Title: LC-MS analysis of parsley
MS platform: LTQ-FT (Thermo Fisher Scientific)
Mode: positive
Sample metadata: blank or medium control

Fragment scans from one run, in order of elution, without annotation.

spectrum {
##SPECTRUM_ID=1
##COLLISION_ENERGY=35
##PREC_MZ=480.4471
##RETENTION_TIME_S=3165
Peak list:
204.767, 17
268.116, 12
311.212, 12
337.081, 42
349.171, 12
353.216, 15
371.328, 12
379.288, 14
384.975, 24
400.492, 12
401.669, 22
402.880, 12
406.994, 29
419.159, 10
423.104, 50
434.287, 47
436.175, 36
449.386, 19
461.863, 56
462.997, 100
463.680, 12
468.300, 16
}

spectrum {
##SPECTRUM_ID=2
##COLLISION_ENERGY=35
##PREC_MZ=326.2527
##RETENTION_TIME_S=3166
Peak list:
197.021, 3
213.158, 4
215.107, 13
233.138, 19
250.292, 5
262.812, 4
266.238, 4
268.086, 21
269.178, 61
270.198, 80
280.018, 6
281.046, 6
284.824, 15
290.216, 3
291.122, 8
295.689, 7
298.096, 4
308.100, 73
309.195, 100
312.151, 4
}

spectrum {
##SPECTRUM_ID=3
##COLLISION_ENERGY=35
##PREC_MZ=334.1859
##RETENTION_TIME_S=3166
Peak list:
110.903, 9
112.930, 7
137.049, 6
156.905, 9
198.946, 9
226.972, 15
253.045, 6
257.264, 28
258.278, 6
258.989, 10
271.127, 37
285.150, 34
288.236, 21
289.163, 13
290.681, 10
291.978, 6
292.838, 16
298.164, 11
299.089, 38
306.073, 7
316.218, 86
317.047, 100
}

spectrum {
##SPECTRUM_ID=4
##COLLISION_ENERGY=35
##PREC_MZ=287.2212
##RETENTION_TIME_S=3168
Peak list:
123.091, 6
138.865, 6
147.107, 5
173.221, 10
174.854, 33
176.892, 7
189.149, 6
191.125, 5
211.207, 6
213.018, 5
223.006, 21
225.008, 9
226.283, 5
227.082, 13
231.200, 6
239.152, 7
243.180, 14
246.024, 6
255.077, 12
265.821, 7
269.049, 100
270.216, 8
}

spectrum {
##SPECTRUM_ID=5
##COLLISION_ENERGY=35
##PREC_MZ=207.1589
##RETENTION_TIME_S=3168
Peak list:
88.974, 21
101.003, 3
132.969, 52
145.005, 32
151.100, 100
189.143, 9
}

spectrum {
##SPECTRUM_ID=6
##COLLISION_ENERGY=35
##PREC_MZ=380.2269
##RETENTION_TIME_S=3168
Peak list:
146.837, 7
164.996, 8
181.054, 9
197.212, 12
228.175, 7
232.055, 8
266.099, 11
268.087, 13
295.946, 7
303.107, 10
315.021, 10
317.082, 8
322.112, 47
326.263, 12
327.148, 10
334.198, 15
336.149, 9
339.315, 36
344.368, 33
346.425, 15
362.088, 100
362.914, 62
}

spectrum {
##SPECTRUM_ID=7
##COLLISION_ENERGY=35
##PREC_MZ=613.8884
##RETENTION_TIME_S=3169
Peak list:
297.115, 41
307.292, 20
311.236, 18
422.306, 27
442.152, 42
467.499, 59
501.511, 33
516.212, 37
551.300, 41
567.456, 33
577.772, 55
581.858, 31
595.346, 100
596.042, 16
}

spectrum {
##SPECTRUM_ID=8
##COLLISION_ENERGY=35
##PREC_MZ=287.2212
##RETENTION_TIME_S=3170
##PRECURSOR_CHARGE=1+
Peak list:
124.930, 5
144.978, 10
149.184, 6
155.151, 5
168.827, 8
174.937, 18
182.994, 10
188.784, 7
197.102, 10
214.914, 7
224.998, 34
227.135, 7
229.124, 6
241.071, 25
244.019, 16
246.000, 20
250.974, 8
255.112, 11
259.082, 12
266.924, 7
269.255, 100
270.183, 23
}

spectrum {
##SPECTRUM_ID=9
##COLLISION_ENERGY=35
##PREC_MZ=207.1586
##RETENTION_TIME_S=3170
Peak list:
89.028, 22
132.945, 59
145.076, 30
151.077, 100
189.244, 7
}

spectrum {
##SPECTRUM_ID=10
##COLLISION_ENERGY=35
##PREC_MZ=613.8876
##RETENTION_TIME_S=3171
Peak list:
263.312, 100
268.246, 45
348.057, 44
356.162, 34
381.293, 96
442.931, 25
483.195, 44
511.357, 53
537.286, 34
543.522, 27
551.243, 21
567.402, 43
569.245, 59
595.551, 84
596.653, 34
599.756, 92
}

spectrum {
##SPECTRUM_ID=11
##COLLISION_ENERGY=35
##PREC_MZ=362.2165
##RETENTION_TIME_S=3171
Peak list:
123.010, 5
169.195, 18
200.920, 6
217.081, 5
234.066, 8
239.947, 5
271.142, 5
291.087, 8
291.715, 6
299.104, 43
313.253, 7
315.914, 10
317.007, 14
321.195, 16
326.376, 26
329.888, 7
330.932, 10
334.351, 6
340.738, 14
341.417, 9
344.092, 100
345.004, 37
}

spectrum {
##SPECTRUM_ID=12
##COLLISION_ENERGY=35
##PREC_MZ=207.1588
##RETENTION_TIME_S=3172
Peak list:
132.940, 53
145.065, 36
151.008, 100
163.092, 4
179.061, 3
189.121, 12
190.979, 3
}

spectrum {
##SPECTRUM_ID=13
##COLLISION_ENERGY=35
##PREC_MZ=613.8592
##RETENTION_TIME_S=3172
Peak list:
277.073, 91
282.236, 31
338.131, 29
353.206, 69
358.162, 39
379.140, 41
470.520, 37
499.205, 18
525.685, 29
553.447, 29
567.268, 94
576.694, 58
577.325, 35
577.981, 86
586.358, 31
595.731, 100
604.880, 88
}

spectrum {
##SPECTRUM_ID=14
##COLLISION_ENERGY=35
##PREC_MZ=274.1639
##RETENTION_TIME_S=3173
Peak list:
168.883, 4
239.044, 17
256.949, 100
}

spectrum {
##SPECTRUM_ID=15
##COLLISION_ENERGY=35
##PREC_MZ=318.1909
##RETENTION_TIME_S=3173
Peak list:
136.991, 7
154.892, 3
169.148, 10
172.140, 3
182.793, 7
246.848, 5
255.108, 14
262.238, 5
265.126, 4
269.127, 23
272.207, 13
272.962, 11
277.044, 12
282.227, 5
283.020, 100
287.014, 14
290.247, 3
300.342, 63
301.124, 90
302.145, 5
}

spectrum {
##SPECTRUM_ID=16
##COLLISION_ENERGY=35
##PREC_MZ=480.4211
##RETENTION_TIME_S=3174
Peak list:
178.098, 10
186.937, 7
267.331, 22
273.055, 10
305.199, 13
334.338, 17
354.074, 8
367.420, 24
380.192, 8
381.047, 11
393.381, 11
406.373, 8
417.069, 36
419.195, 8
421.283, 21
422.480, 21
424.896, 19
425.927, 11
443.993, 31
445.227, 20
462.236, 100
463.263, 93
}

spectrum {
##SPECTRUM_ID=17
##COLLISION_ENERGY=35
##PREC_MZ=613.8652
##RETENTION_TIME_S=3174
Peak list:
255.252, 26
267.280, 43
276.987, 50
315.177, 100
358.298, 12
372.709, 26
397.106, 31
400.137, 31
403.304, 47
461.558, 43
494.103, 16
524.963, 94
595.349, 83
}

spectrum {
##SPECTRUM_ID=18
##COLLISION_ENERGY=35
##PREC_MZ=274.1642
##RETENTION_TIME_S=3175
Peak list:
238.997, 20
257.096, 100
}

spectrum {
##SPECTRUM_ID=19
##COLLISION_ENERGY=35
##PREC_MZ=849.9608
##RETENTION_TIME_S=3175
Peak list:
578.318, 74
717.688, 79
804.699, 64
819.966, 97
831.478, 100
}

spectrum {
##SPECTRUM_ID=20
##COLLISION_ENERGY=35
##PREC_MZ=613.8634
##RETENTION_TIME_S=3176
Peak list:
302.925, 22
342.403, 24
357.300, 39
371.277, 79
380.927, 21
393.096, 24
405.486, 40
500.164, 34
553.193, 24
555.617, 13
559.050, 39
568.338, 16
583.447, 17
594.112, 32
595.144, 100
597.914, 33
605.542, 17
}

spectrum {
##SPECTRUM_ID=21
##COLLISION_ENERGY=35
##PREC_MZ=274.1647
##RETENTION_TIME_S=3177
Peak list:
232.972, 3
239.020, 16
257.078, 100
}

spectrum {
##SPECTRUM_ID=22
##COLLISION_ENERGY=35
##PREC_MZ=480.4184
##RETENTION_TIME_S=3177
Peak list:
164.116, 47
175.879, 23
200.992, 13
208.804, 11
253.823, 11
268.230, 13
284.936, 12
320.041, 21
324.373, 16
341.063, 13
350.064, 20
373.976, 11
419.440, 25
423.261, 32
430.310, 28
434.047, 50
442.138, 29
444.235, 59
445.046, 10
454.222, 53
462.233, 55
463.089, 100
}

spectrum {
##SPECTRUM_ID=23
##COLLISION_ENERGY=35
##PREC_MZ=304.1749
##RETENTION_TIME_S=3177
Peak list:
169.002, 6
178.841, 5
226.991, 6
233.288, 4
241.072, 10
258.163, 8
259.004, 8
262.069, 4
262.964, 29
269.136, 12
280.840, 3
286.105, 50
287.046, 100
}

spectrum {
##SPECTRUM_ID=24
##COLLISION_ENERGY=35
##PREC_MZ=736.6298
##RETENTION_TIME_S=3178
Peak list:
511.358, 91
718.086, 100
719.677, 75
}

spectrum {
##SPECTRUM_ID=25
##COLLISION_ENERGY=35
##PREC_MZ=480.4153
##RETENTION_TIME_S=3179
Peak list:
165.029, 35
166.991, 36
167.873, 18
171.199, 36
243.080, 12
253.004, 19
267.192, 16
287.861, 21
336.270, 19
349.150, 53
358.867, 13
384.363, 19
408.291, 17
434.364, 52
435.163, 22
439.177, 29
445.198, 32
448.905, 16
457.380, 23
462.345, 100
463.320, 96
472.279, 50
}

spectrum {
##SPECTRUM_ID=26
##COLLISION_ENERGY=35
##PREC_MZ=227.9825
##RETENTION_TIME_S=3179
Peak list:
168.019, 3
169.058, 9
170.140, 4
174.990, 9
184.023, 5
186.916, 100
191.083, 3
193.124, 8
209.188, 10
210.099, 24
211.084, 31
}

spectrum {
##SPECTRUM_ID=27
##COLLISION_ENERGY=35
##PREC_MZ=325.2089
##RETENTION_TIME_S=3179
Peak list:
268.135, 37
269.160, 100
307.217, 8
}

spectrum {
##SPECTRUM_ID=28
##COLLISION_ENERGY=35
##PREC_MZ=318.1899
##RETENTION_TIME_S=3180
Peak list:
101.044, 5
154.991, 5
171.960, 6
183.013, 11
199.050, 5
200.190, 8
225.238, 6
254.987, 45
259.156, 6
261.189, 7
262.106, 7
265.158, 6
269.121, 8
271.960, 18
273.197, 17
274.009, 11
277.039, 6
283.148, 66
286.689, 21
298.012, 5
300.152, 100
301.051, 99
}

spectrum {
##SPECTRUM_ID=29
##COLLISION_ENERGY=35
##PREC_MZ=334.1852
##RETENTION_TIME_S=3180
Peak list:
108.961, 13
112.853, 10
153.021, 16
156.946, 26
197.790, 12
199.894, 10
202.795, 11
238.867, 10
263.145, 8
271.018, 11
274.199, 8
284.962, 36
286.872, 9
288.194, 22
288.940, 30
292.107, 10
293.012, 10
297.954, 8
299.066, 92
316.166, 100
316.943, 92
324.925, 14
}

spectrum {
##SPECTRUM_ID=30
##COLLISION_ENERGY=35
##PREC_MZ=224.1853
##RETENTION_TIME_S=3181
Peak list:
182.869, 43
207.038, 100
208.078, 10
}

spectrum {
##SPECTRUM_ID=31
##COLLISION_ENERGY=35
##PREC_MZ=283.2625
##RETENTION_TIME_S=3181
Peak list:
94.976, 22
99.116, 5
106.994, 6
109.042, 19
121.050, 10
122.968, 13
135.047, 19
141.110, 6
149.079, 16
151.149, 7
163.207, 10
169.048, 6
177.147, 9
191.167, 6
209.141, 9
223.184, 9
225.020, 11
237.090, 7
240.986, 9
247.201, 59
265.196, 100
267.141, 10
}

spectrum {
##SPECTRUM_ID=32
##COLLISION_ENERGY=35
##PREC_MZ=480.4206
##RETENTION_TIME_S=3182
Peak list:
148.907, 10
182.949, 10
208.882, 9
307.299, 9
315.220, 7
336.344, 21
337.332, 8
348.985, 10
351.773, 18
372.983, 13
393.207, 11
394.373, 14
400.178, 8
422.005, 36
427.261, 18
433.908, 28
437.222, 15
440.090, 19
445.066, 27
462.234, 59
463.176, 100
478.499, 7
}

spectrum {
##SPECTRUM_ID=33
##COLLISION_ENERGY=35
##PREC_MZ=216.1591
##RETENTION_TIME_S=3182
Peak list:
198.057, 100
}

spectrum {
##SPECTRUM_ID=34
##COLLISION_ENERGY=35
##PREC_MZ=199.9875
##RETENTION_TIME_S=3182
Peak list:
158.873, 100
181.026, 5
182.073, 4
}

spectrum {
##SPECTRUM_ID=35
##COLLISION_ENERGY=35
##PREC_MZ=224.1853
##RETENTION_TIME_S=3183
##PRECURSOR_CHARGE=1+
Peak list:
182.889, 37
207.029, 100
207.969, 8
}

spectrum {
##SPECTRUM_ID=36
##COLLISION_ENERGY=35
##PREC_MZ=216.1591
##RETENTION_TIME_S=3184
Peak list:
198.089, 100
}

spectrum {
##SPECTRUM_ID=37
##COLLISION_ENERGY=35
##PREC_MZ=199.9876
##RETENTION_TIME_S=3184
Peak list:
158.858, 100
181.086, 5
}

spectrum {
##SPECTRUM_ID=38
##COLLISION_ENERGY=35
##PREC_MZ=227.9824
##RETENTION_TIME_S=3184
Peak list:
169.078, 9
170.105, 4
175.042, 7
186.897, 100
209.095, 11
210.106, 20
211.071, 30
}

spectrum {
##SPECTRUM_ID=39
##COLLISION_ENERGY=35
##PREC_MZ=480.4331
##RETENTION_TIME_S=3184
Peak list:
211.106, 25
247.066, 19
304.983, 19
312.829, 11
334.239, 12
335.044, 13
337.169, 19
367.699, 19
383.782, 13
387.012, 17
410.451, 12
413.374, 18
414.928, 28
416.860, 17
422.264, 19
423.388, 35
427.007, 11
429.307, 41
435.452, 22
451.426, 15
462.253, 100
463.352, 84
}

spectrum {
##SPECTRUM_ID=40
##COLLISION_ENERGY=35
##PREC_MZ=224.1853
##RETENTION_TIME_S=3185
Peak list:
182.895, 31
207.023, 100
208.077, 6
}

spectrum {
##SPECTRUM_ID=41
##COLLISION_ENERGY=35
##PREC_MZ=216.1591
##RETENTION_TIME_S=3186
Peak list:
198.091, 100
}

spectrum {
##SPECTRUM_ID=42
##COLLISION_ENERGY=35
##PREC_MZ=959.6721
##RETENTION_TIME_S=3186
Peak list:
656.511, 25
823.248, 100
941.961, 55
}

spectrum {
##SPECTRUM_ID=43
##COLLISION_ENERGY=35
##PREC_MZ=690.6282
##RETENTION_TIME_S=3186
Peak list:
357.084, 23
390.220, 23
442.130, 81
513.033, 19
572.577, 45
586.787, 40
589.890, 49
637.118, 64
644.145, 33
653.915, 52
654.877, 88
672.216, 100
673.026, 19
}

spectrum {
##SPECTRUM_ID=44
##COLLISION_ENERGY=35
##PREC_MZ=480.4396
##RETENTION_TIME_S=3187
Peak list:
233.235, 11
365.217, 10
373.771, 14
385.429, 7
389.881, 6
391.454, 10
393.279, 7
404.343, 19
420.243, 7
434.068, 15
436.895, 6
444.197, 49
462.249, 100
463.132, 54
}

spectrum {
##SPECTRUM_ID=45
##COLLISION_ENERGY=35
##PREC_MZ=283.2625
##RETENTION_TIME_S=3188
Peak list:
81.043, 5
95.040, 20
109.062, 12
121.004, 6
123.031, 7
135.114, 15
137.094, 8
149.095, 14
151.169, 5
154.807, 5
163.154, 10
168.997, 5
177.108, 7
178.920, 5
183.063, 5
209.038, 10
225.231, 8
241.252, 9
247.292, 48
255.258, 6
265.143, 100
266.996, 16
}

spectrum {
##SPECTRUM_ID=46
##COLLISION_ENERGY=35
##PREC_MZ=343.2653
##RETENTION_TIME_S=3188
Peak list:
307.243, 6
325.235, 100
}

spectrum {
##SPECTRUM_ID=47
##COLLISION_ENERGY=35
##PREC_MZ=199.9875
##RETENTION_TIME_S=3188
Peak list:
83.897, 3
97.901, 3
158.903, 100
181.014, 4
182.065, 5
}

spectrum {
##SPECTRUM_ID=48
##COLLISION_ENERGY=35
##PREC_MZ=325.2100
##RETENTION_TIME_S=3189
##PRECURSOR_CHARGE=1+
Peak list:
213.144, 4
267.327, 4
268.174, 35
269.102, 100
279.181, 3
307.182, 18
}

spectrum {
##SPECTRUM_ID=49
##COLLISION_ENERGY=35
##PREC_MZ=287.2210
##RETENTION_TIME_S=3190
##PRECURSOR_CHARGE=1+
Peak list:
111.063, 6
127.120, 4
133.030, 4
160.882, 5
163.123, 5
174.854, 15
176.988, 13
187.165, 14
213.183, 11
216.930, 7
223.089, 8
225.000, 8
227.182, 5
241.142, 10
241.954, 4
245.165, 8
246.078, 5
251.118, 4
255.132, 8
258.833, 5
269.109, 100
270.176, 6
}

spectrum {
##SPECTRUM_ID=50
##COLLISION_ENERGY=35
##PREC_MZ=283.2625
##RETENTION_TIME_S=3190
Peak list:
94.995, 23
97.038, 6
109.092, 7
121.003, 7
123.149, 4
135.005, 16
137.166, 8
149.104, 13
151.068, 8
163.069, 13
165.145, 6
169.097, 4
170.985, 4
177.140, 7
179.072, 5
211.030, 4
225.041, 9
236.873, 7
241.114, 4
247.147, 36
265.163, 100
266.979, 10
}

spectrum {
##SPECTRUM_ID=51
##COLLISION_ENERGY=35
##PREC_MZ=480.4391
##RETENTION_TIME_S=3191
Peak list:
179.044, 8
225.053, 16
226.816, 7
246.954, 15
318.162, 7
335.352, 8
338.898, 11
367.379, 12
372.782, 17
392.854, 33
403.147, 10
406.850, 16
420.235, 25
421.469, 19
433.182, 14
434.726, 42
436.870, 8
438.872, 10
444.232, 27
445.266, 11
462.422, 100
463.198, 18
}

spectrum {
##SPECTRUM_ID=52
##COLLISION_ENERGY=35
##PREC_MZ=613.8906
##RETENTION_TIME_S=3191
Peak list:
358.398, 25
383.021, 70
415.221, 17
433.130, 45
436.272, 25
453.434, 90
458.518, 54
474.146, 76
479.690, 100
484.396, 28
527.493, 27
569.859, 65
575.922, 90
579.369, 94
586.065, 30
593.816, 25
596.367, 67
}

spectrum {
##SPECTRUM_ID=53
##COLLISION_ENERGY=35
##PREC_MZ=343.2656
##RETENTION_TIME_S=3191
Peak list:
325.242, 100
}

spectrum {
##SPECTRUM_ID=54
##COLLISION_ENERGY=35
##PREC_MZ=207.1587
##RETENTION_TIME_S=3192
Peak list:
88.939, 19
133.034, 49
145.071, 31
150.990, 100
189.025, 4
}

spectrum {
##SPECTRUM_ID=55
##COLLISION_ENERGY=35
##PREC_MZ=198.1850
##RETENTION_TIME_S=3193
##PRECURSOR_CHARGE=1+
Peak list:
66.882, 8
68.921, 22
70.922, 7
71.926, 8
79.011, 7
80.984, 22
83.007, 38
85.930, 10
92.982, 19
94.996, 24
96.936, 38
100.045, 16
107.054, 25
109.017, 5
111.101, 17
114.104, 13
121.043, 26
125.004, 7
128.071, 11
135.123, 7
156.172, 6
180.078, 100
}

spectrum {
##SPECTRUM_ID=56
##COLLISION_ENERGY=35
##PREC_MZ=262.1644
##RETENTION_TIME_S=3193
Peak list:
93.048, 5
98.959, 5
112.857, 5
115.875, 10
148.142, 4
171.984, 29
185.008, 13
187.868, 12
203.127, 6
204.255, 7
206.165, 13
216.059, 15
217.198, 15
219.181, 4
220.817, 14
226.110, 11
226.858, 97
235.195, 5
239.071, 15
245.088, 100
247.201, 14
253.870, 7
}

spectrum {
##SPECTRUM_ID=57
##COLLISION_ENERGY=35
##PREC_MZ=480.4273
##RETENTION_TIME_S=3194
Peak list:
154.985, 16
206.834, 15
235.997, 28
276.214, 14
295.188, 42
307.374, 22
308.185, 19
349.405, 27
354.117, 39
367.185, 14
386.818, 38
398.899, 16
399.891, 11
405.978, 13
417.200, 26
421.400, 25
426.099, 39
433.682, 31
443.657, 19
460.265, 19
462.452, 100
463.162, 90
}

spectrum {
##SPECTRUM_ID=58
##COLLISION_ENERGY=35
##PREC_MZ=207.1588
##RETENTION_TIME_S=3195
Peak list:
88.971, 21
133.069, 51
145.054, 32
151.045, 100
189.046, 4
}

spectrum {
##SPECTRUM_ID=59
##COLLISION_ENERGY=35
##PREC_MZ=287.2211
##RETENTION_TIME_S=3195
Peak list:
125.067, 6
150.923, 5
169.095, 4
173.027, 5
174.867, 12
176.978, 11
181.031, 5
195.035, 4
196.935, 9
202.980, 6
213.119, 7
223.112, 10
224.991, 18
227.216, 7
229.259, 10
237.211, 4
244.107, 5
245.918, 9
251.278, 15
255.245, 8
269.109, 100
270.180, 27
}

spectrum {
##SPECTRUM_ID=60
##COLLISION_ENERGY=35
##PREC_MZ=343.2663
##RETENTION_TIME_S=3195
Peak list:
255.153, 4
325.228, 100
}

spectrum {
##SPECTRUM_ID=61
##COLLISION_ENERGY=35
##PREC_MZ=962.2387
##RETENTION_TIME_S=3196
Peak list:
691.895, 100
}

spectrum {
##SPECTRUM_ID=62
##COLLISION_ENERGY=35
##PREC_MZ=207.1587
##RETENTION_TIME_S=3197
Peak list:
89.015, 23
132.977, 54
145.028, 33
151.031, 100
}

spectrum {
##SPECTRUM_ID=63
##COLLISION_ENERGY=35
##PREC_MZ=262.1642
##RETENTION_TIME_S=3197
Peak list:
97.026, 5
108.849, 5
115.910, 6
139.011, 4
146.014, 4
170.912, 5
172.220, 8
185.094, 9
188.896, 4
193.131, 5
200.188, 5
203.088, 4
206.056, 6
209.263, 10
216.026, 13
217.069, 8
219.114, 5
220.182, 9
221.075, 28
238.962, 8
244.122, 48
245.024, 100
}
